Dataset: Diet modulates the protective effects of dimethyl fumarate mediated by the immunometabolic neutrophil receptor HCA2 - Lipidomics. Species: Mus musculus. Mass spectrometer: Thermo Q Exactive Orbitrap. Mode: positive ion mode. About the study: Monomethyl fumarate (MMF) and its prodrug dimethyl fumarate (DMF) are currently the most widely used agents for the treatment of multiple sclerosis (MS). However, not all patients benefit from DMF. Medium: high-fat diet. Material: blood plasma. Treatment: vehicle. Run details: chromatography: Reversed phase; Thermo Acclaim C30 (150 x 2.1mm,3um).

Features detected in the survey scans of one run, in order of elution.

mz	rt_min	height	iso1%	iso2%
859.6692	13.35	2.3e5	-	-
746.5714	13.40	4.9e6	46	-
798.6381	13.40	3.0e6	51	9
780.6289	13.40	2.7e6	-	-
605.5517	13.40	2.2e6	46	10
890.6655	13.40	1.6e6	55	17
768.5536	13.40	1.0e6	54	-
662.5736	13.40	8.0e5	-	-
790.5374	13.40	6.5e5	38	-
1255.0790	13.40	4.1e5	77	-
782.6334	13.40	3.8e5	-	-
627.5367	13.40	3.6e5	-	-
884.5768	13.40	2.9e5	-	-
645.5466	13.40	2.9e5	-	-
912.6476	13.40	2.7e5	-	-
774.6015	13.40	1.8e5	-	-
667.5287	13.44	3.2e6	47	11
641.5882	13.44	8.4e5	50	-
1470.9082	13.44	7.7e5	91	41
1492.8894	13.44	5.0e5	75	39
1458.9084	13.44	4.1e5	81	-
1487.9345	13.44	3.8e5	90	-
666.5812	13.44	3.7e5	-	-
1475.9345	13.44	3.0e5	-	-
603.4976	13.44	2.6e5	-	-
857.6396	13.44	2.5e5	62	-
1480.8894	13.44	2.5e5	95	-
964.6787	13.44	2.3e5	76	-
683.5035	13.44	2.2e5	-	-
824.6519	13.49	6.1e6	53	13
942.6971	13.49	1.4e6	63	20
628.6044	13.49	1.2e6	43	10
1337.8716	13.49	3.6e5	77	35
1359.8506	13.49	3.0e5	71	35
792.5917	13.49	2.8e5	65	-
830.6494	13.53	8.2e6	52	16
790.6578	13.53	1.9e6	58	14
808.6697	13.53	1.7e6	57	15
874.6691	13.53	9.8e5	54	-
1496.9234	13.53	2.8e5	68	30
1518.9064	13.53	1.7e5	80	-
850.6697	13.56	2.1e6	55	11
872.6539	13.56	1.2e6	54	-
548.5053	13.56	4.5e5	38	-
553.4606	13.56	3.7e5	41	-
629.5135	13.56	3.5e5	41	-
569.4348	13.56	2.7e5	40	-
969.7158	13.56	2.6e5	30	-
590.5506	13.56	1.9e5	43	-
765.5623	13.62	7.2e5	-	-
766.5732	13.62	6.2e5	42	-
814.5707	13.62	2.8e5	-	-
990.7476	13.62	1.8e5	-	-
806.6089	13.62	1.7e5	-	-
565.5680	13.67	2.4e6	40	8
587.5499	13.67	1.5e6	35	-
905.6067	13.67	1.3e6	-	-
810.6391	13.67	1.1e6	-	-
972.5917	13.67	6.2e5	52	17
761.6556	13.67	4.6e5	55	-
1040.5799	13.67	3.3e5	64	19
881.6404	13.67	3.3e5	54	-
922.5972	13.67	2.9e5	30	-
1108.5675	13.67	2.7e5	55	-
894.5752	13.67	2.6e5	-	-
864.6121	13.67	2.0e5	54	-
908.5776	13.67	1.9e5	53	-
310.3108	13.67	1.8e5	-	-
852.6475	13.69	1.3e6	51	-
665.5886	13.69	7.2e5	49	-
886.5943	13.69	2.9e5	62	-
796.5872	13.69	2.2e5	53	-
825.5588	13.74	4.0e5	-	-
892.5437	13.74	3.3e5	54	-
780.5928	13.78	4.3e6	50	-
831.6958	13.78	2.5e6	53	14
639.5726	13.78	1.3e6	45	-
853.6797	13.78	6.1e5	55	15
860.5785	13.78	6.0e5	56	-
882.5610	13.78	3.9e5	55	-
1025.6171	13.78	2.5e5	69	-
718.5763	13.78	2.2e5	-	-
1333.8348	13.78	1.7e5	64	-
846.6380	13.81	4.5e6	55	-
804.6348	13.81	1.8e6	54	16
889.6407	13.81	1.1e6	44	-
868.6206	13.81	8.8e5	55	-
855.6237	13.81	6.5e5	56	-
764.6420	13.81	6.0e5	53	-
782.6537	13.81	5.4e5	46	-
756.5920	13.81	5.3e5	48	-
730.6127	13.81	4.2e5	50	14
957.6285	13.81	4.1e5	47	18
602.5882	13.81	2.6e5	42	-
1168.2629	13.81	1.9e5	135	-
361.2739	13.81	1.7e5	-	-
1492.8892	13.86	7.6e6	83	40
821.6517	13.86	7.2e6	50	12
1487.9349	13.86	6.4e6	83	39
1514.8704	13.86	1.6e6	87	43
